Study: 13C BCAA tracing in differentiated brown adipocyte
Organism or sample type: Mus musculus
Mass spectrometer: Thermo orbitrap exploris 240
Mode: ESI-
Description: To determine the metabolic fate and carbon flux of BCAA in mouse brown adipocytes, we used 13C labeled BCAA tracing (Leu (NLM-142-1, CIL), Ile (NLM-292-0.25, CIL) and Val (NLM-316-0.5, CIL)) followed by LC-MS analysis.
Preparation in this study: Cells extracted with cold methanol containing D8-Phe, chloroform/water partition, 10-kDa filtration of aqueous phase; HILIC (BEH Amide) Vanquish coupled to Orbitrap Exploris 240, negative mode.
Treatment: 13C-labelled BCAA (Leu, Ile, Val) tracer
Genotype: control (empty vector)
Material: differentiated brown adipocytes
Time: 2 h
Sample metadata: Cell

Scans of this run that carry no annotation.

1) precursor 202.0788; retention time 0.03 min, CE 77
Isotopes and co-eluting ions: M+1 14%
[63.0274, 100]
[110.0841, 99]
[56.9284, 88]
[176.0280, 81]

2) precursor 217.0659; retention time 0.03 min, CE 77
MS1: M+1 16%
[217.0660, 100]
[66.9142, 7]
[94.0914, 7]
[69.8798, 7]
[199.1612, 7]

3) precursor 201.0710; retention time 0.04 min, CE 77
[60.7803, 100]
[61.0955, 93]
[48.8350, 91]
[55.8477, 89]
[48.5522, 86]
[88.5540, 86]
[178.7872, 85]
[181.7935, 81]
[148.5278, 80]
[47.4912, 73]

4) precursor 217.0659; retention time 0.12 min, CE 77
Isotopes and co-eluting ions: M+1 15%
[217.0659, 100]
[119.3534, 7]
[108.5729, 7]
[200.0446, 6]
[153.4392, 6]
[194.8745, 6]
[86.3957, 6]

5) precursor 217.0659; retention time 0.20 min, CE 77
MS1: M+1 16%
[217.0659, 100]
[204.8164, 7]
[75.3148, 7]
[53.0138, 6]
[69.7509, 6]

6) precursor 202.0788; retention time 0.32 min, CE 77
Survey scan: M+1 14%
[46.9688, 100]
[83.5231, 94]
[96.6992, 93]
[176.1174, 91]
[157.2649, 89]
[125.0027, 88]
[110.5857, 86]
[138.5681, 82]
[56.7262, 78]

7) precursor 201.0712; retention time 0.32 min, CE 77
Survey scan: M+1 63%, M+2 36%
[73.8846, 100]
[110.8593, 78]
[179.0320, 75]
[49.0503, 70]

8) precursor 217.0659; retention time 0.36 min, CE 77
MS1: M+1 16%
[217.0661, 100]
[139.2489, 7]
[52.5465, 7]
[55.8502, 7]
[53.5195, 7]
[49.8530, 6]
[63.7645, 6]
[54.8074, 6]
[207.9996, 6]
[149.4951, 5]

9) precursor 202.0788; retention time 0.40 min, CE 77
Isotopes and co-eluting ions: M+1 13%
[89.9319, 100]
[96.8680, 92]
[116.0410, 89]
[184.8363, 89]
[61.9389, 79]

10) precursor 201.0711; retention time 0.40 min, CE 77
[78.2065, 100]
[52.7327, 81]
[185.1405, 75]
[84.1858, 70]
[58.6025, 68]
[52.0482, 67]
[97.1281, 66]
[48.2668, 65]
[138.5064, 65]
[52.6242, 64]

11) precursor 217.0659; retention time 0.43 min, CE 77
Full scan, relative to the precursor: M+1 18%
[217.0658, 100]
[54.4402, 6]
[53.1683, 6]
[111.8827, 6]
[71.4805, 6]
[113.7999, 6]

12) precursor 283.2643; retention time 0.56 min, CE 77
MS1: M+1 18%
[283.2643, 100]
[79.9572, 1]

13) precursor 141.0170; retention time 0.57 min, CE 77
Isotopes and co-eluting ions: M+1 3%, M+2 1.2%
[59.0139, 100]

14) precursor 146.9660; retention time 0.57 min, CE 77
[61.9884, 100]

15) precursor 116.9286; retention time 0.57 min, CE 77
[116.9287, 100]
[99.9259, 32]

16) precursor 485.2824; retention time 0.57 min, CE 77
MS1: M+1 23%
[485.2812, 100]
[96.9602, 28]
[79.9575, 17]
[62.9642, 7]
[95.9524, 5]
[53.9209, 4]
[78.9591, 3]
[311.1690, 2]
[122.9758, 2]
[61.9884, 1]
[469.2523, 1]

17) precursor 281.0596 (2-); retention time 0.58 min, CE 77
[96.9601, 100]
[281.0597, 71]
[79.9574, 55]
[241.0812, 16]
[98.9560, 9]
[482.1618, 8]
[464.3139, 8]
[95.9523, 5]

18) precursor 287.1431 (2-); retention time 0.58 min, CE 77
[96.9601, 100]
[287.1430, 48]
[79.9574, 25]
[477.3256, 15]
[95.9523, 4]

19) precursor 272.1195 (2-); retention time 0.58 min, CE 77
[96.9602, 100]
[79.9574, 27]
[272.1196, 24]
[152.9865, 18]
[391.2523, 10]
[95.9523, 7]
[449.2948, 6]

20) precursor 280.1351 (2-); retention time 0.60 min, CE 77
[96.9601, 100]
[280.1352, 44]
[79.9574, 25]
[463.3100, 14]
[95.9524, 4]

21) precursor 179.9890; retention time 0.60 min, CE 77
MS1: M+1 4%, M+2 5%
[179.9891, 100]
[68.9958, 23]
[136.0406, 13]
[61.9884, 2]
[159.8184, 2]

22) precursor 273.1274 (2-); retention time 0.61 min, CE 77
[96.9601, 100]
[273.1273, 51]
[79.9574, 23]
[449.2942, 16]

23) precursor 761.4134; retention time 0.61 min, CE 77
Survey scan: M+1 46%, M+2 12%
[508.2808, 100]
[510.2885, 50]
[232.1344, 49]
[511.2902, 47]
[509.2855, 45]
[233.1367, 24]
[524.2721, 20]
[581.0078, 14]
[89.8983, 14]
[219.9818, 13]

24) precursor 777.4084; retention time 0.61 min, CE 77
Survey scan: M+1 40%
[524.2772, 100]
[526.2839, 69]
[525.2798, 53]
[527.2866, 36]
[714.4034, 21]
[96.9602, 16]
[541.2739, 15]
[204.1391, 12]
[296.3351, 12]
[250.9760, 12]
[739.9183, 12]
[303.9371, 11]
[412.1489, 11]
[722.9312, 11]
[486.6709, 10]
[371.0248, 10]
[154.1308, 10]

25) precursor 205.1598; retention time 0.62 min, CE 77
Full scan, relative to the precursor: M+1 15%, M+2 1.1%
[205.1598, 100]
[189.1286, 1]

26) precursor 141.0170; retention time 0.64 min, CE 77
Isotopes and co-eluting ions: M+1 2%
[59.0139, 100]

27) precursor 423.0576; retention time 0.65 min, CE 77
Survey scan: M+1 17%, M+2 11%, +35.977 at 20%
[345.0104, 100]
[266.9641, 9]

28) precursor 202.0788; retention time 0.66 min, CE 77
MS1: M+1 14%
[123.0453, 100]
[76.9541, 26]
[67.0515, 23]
[159.0773, 23]

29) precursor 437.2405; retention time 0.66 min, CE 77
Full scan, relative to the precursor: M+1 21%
[61.9884, 100]

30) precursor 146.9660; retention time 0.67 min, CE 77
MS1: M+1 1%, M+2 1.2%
[61.9884, 100]

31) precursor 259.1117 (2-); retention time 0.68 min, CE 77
[96.9601, 100]
[259.1119, 40]
[79.9574, 24]
[421.2629, 16]
[216.0795, 5]
[95.9523, 4]

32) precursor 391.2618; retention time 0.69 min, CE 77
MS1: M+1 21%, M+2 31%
[61.9883, 100]
[227.1078, 69]
[59.0138, 59]
[146.9664, 33]
[291.1912, 10]
[119.9470, 9]
[79.9573, 4]
[161.0608, 4]
[265.8111, 4]
[309.2035, 4]

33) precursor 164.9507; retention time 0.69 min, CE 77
[149.0096, 100]
[74.9908, 29]
[75.9622, 9]
[93.0014, 9]
[59.9673, 5]
[91.0221, 4]

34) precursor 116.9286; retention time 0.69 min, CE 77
[116.9286, 100]
[99.9258, 32]
[100.9260, 2]

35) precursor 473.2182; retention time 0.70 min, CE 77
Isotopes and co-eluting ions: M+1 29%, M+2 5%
[59.0139, 100]

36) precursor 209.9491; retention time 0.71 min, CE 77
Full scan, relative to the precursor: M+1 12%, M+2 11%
[61.9884, 100]
[209.9491, 24]

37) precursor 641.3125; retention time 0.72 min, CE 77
[255.2331, 100]
[213.1862, 8]

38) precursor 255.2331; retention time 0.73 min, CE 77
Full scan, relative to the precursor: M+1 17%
[255.2330, 100]
[255.2679, 1]

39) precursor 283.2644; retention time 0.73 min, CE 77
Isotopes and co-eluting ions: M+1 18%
[283.2644, 100]
[59.0138, 1]

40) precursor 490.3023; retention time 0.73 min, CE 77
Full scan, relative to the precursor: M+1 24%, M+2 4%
[61.9884, 100]
